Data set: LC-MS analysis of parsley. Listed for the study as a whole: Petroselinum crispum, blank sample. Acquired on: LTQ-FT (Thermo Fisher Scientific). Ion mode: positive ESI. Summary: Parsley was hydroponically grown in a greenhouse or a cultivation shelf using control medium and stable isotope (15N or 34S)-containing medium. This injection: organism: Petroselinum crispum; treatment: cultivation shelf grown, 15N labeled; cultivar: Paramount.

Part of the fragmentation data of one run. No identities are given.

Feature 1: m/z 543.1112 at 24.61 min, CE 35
strong (>30%): 337.0749 413.1463
medium (5-30%): 412.2938 336.0892 525.3029 309.2081 319.1161 233.1463
weak (<5%): 524.2998

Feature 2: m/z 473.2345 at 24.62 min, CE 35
strong (>30%): 265.0887 295.0905
medium (5-30%): 340.8202 258.9358 133.1125 175.1033 427.1103 454.6780 241.1665 263.9088
weak (<5%): 258.0060 223.0197 464.9019 463.7172 339.2497 441.9488 360.2881 355.2397

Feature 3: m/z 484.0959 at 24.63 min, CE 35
strong (>30%): 354.1091 355.1438
medium (5-30%): 466.3125
weak (<5%): 336.0520 337.0277

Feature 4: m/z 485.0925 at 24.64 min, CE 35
strong (>30%): 355.1191
medium (5-30%): 354.2906 467.3379
weak (<5%): 337.0894

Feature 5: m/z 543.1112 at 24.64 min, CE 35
strong (>30%): 336.9525 413.1365
medium (5-30%): 412.2535 309.0137 525.3416 233.1365
weak (<5%): 319.1296 524.4101

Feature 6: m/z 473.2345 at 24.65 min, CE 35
strong (>30%): 265.0806 294.8286
medium (5-30%): 340.6586 133.0829 455.4541 258.7894 240.8850 277.1904 427.0617 175.0493 341.2665
weak (<5%): 357.1255 437.3095 310.3708 309.1035 439.4629 397.3699 432.1719 407.7875 343.3281 445.2438 417.4775 135.0422

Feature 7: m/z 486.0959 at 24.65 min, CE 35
strong (>30%): 355.1850
medium (5-30%): 356.1607 467.2420
weak (<5%): 337.0845

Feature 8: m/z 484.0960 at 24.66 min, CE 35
strong (>30%): 354.1073
medium (5-30%): 355.1399 466.1813
weak (<5%): 336.0064

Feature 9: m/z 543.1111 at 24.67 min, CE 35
strong (>30%): 337.1135 413.1469
medium (5-30%): 336.3411 412.2485 525.3585 309.1243 233.0987 319.2322
weak (<5%): 524.2469

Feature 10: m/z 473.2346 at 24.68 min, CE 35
strong (>30%): 265.0067
medium (5-30%): 259.0162 133.1528 455.2975 427.3798 341.0488 295.0974 175.1199
weak (<5%): 397.3043 379.3036 415.3711 458.7700 460.7268 407.3630 311.2578 233.1666

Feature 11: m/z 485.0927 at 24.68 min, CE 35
strong (>30%): 355.1194
medium (5-30%): 356.1213 467.1932
weak (<5%): 337.1127

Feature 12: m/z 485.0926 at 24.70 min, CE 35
strong (>30%): 355.1758
medium (5-30%): 354.2501 467.2238
weak (<5%): 337.1626

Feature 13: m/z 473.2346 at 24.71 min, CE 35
strong (>30%): 265.0947 294.9728
medium (5-30%): 258.8799 133.1667 455.1987 257.8737 340.7267 405.7545 231.2394 427.4771 241.2024 281.2208 175.0683 387.3050 369.0387 317.1269 410.4133 311.2331 437.4453 450.0115 377.7390 456.1049
weak (<5%): 396.1529 247.1964 385.9342 397.4472 162.9682 381.2152

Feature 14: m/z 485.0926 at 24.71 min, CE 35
strong (>30%): 355.1592
medium (5-30%): 356.1440 467.2167
weak (<5%): 337.1977

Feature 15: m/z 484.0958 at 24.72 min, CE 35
strong (>30%): 354.0872 355.1510
medium (5-30%): 466.3159
weak (<5%): 336.1338 337.1541

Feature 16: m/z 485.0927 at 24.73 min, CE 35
strong (>30%): 355.1874
medium (5-30%): 354.3818 467.2158
weak (<5%): 337.1767

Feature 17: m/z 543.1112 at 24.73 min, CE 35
strong (>30%): 337.0963 413.1406
medium (5-30%): 336.2076 412.0925 309.1295 525.2507 233.0679 319.0880
weak (<5%): 524.2663

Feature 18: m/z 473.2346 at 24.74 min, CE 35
strong (>30%): 265.2118 455.2539
medium (5-30%): 340.9369 294.9007 427.2703 369.1644 437.2356 248.9034 397.1491 343.1114 442.4799 240.9815 133.1335 451.0286 384.4320 199.2202 381.2965 259.1885 429.2139 419.0601 357.2788
weak (<5%): 174.9633 307.1772 293.3438 383.2720 395.8152 382.2049 233.2191

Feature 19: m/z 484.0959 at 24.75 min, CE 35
strong (>30%): 354.1035
medium (5-30%): 355.1188 466.3056
weak (<5%): 336.0940 337.1432

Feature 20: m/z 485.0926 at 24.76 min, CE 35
strong (>30%): 355.1786
medium (5-30%): 354.2642 467.1955
weak (<5%): 337.1169

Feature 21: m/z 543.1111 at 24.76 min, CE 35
strong (>30%): 337.1047 413.1613
medium (5-30%): 412.4211 309.0908 525.2863 336.0924 233.1041 319.0154

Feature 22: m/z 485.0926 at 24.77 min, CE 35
strong (>30%): 355.1430
medium (5-30%): 356.1885 467.2249
weak (<5%): 337.1146

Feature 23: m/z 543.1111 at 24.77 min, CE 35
strong (>30%): 337.0635 413.1284
medium (5-30%): 338.1091 414.1099 525.2553 309.1133 233.0798 526.2531
weak (<5%): 319.1009 310.1735

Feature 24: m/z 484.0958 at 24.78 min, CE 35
strong (>30%): 354.1048 355.2190
medium (5-30%): 466.2726
weak (<5%): 336.1578

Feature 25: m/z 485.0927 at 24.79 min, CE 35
strong (>30%): 355.1269
medium (5-30%): 354.3143 467.3299
weak (<5%): 337.1035

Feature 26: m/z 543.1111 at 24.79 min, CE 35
strong (>30%): 337.1089 413.1368
medium (5-30%): 412.2785 336.2205 525.2498 309.1388 233.0782
weak (<5%): 319.1951

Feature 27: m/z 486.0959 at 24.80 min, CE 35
strong (>30%): 355.1096
medium (5-30%): 356.1268 467.2357
weak (<5%): 337.0637 468.2230

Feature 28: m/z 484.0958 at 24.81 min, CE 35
strong (>30%): 354.1250
medium (5-30%): 355.1497 466.1794
weak (<5%): 336.0800

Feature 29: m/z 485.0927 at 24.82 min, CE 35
strong (>30%): 355.1436
medium (5-30%): 354.3091 467.2029
weak (<5%): 337.1171

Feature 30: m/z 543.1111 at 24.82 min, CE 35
strong (>30%): 337.1041 413.1478
medium (5-30%): 412.3189 309.2133 525.2589 336.0888 233.0771 319.1342
weak (<5%): 524.2908

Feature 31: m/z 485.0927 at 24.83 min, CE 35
strong (>30%): 355.1419
medium (5-30%): 356.1247 467.2118
weak (<5%): 337.1637 468.2845

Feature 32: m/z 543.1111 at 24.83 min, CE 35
strong (>30%): 337.1130 413.0823
medium (5-30%): 338.1192 414.1336 525.2825 309.0801 233.1251
weak (<5%): 319.2347 526.2973 310.2171

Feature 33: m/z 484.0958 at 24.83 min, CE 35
strong (>30%): 354.1188 355.1802
medium (5-30%): 466.3117
weak (<5%): 336.0585 337.1521

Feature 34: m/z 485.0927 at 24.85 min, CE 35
strong (>30%): 355.1197
medium (5-30%): 354.2990 467.2332 337.0979

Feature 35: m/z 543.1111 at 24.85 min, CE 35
strong (>30%): 337.1157 413.1253
medium (5-30%): 412.1771 309.1668 525.2315 336.0908 233.0724 319.1794

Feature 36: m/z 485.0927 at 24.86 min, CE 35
strong (>30%): 355.1217
medium (5-30%): 356.1352 467.2021
weak (<5%): 337.1143

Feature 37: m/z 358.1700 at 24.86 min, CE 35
strong (>30%): 294.9405 340.7413 258.8125
medium (5-30%): 208.8465 339.6919 114.8901
weak (<5%): 241.1436 149.9409 314.3668 162.8795 257.9036 226.0666

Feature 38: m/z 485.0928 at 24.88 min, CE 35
strong (>30%): 355.1752
medium (5-30%): 354.3922 467.3314
weak (<5%): 337.1744

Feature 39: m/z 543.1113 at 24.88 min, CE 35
strong (>30%): 337.0618 413.1486
medium (5-30%): 412.1376 336.2206 525.3265 309.1026 233.1169
weak (<5%): 319.1408 524.3514

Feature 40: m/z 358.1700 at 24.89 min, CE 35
strong (>30%): 295.1080 340.8113 258.8126
medium (5-30%): 340.2021 208.7652 114.9854 240.9957
weak (<5%): 257.9399 178.8801 150.1105 292.7673 162.9990 225.9609 133.0136

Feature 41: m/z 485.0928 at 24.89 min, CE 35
strong (>30%): 355.1400
medium (5-30%): 356.1428 467.1921
weak (<5%): 337.0557

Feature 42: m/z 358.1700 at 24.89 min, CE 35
strong (>30%): 295.0074 340.8163 258.8193
medium (5-30%): 294.2808 208.8271 296.0695 114.9117 339.7369 257.8255
weak (<5%): 178.8271 151.1047 259.9631 240.9930 132.9217

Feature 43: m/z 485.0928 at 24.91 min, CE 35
strong (>30%): 355.1560
medium (5-30%): 354.2964 467.2570
weak (<5%): 337.1674

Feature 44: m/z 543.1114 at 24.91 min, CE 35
strong (>30%): 337.1017 413.1330
medium (5-30%): 412.2947 525.3484 336.2025 309.1353 233.1422 319.1686
weak (<5%): 524.3422

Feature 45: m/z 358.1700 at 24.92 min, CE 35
strong (>30%): 294.9513 340.7383 258.8388
medium (5-30%): 208.9064 258.1648 340.1100 114.9219 294.1890 339.2911
weak (<5%): 178.8292 241.0311 226.0613 276.7404 150.1053

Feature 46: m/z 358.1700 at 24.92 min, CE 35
strong (>30%): 295.0161 340.8625 258.8801
medium (5-30%): 339.9588 208.9044 296.0306 258.2411 115.0356
weak (<5%): 208.2494 259.8960 178.9259 341.9793 315.1641 240.8523 150.0441 151.0453 253.2180

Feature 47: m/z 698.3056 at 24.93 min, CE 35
strong (>30%): 478.9962 679.6649 666.5607 635.5875
medium (5-30%): 661.3557 566.0312 287.2852 420.1750 291.1686 652.2466 563.4400 569.3296

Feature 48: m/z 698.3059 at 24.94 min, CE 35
strong (>30%): 689.0380 679.2624 582.6058 636.4564 680.3957 682.0954 631.7367 635.3221 358.1606 579.9846 376.3056
medium (5-30%): 313.1845 416.1312

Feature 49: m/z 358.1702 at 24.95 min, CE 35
strong (>30%): 294.9285 340.7658 258.8022
medium (5-30%): 208.8398 115.0293
weak (<5%): 293.7001 339.3551 226.0396 178.8250 150.1143 162.9676 276.9488 241.0038

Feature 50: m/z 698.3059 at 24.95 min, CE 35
strong (>30%): 477.3075 567.2082 435.4523 609.9058 681.4390 569.1894 609.2222 623.0139
medium (5-30%): 451.4175 583.4663 651.3074 455.1087 324.9600 495.3465 363.2557 247.8976 585.0855 565.4916 447.3147

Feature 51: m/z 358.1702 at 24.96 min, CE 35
strong (>30%): 294.8979 340.7963 258.7458
medium (5-30%): 208.8105 295.9593 114.9579 341.9944
weak (<5%): 339.9191 241.0418 259.8700 227.1942 162.8269 339.3131 151.0499
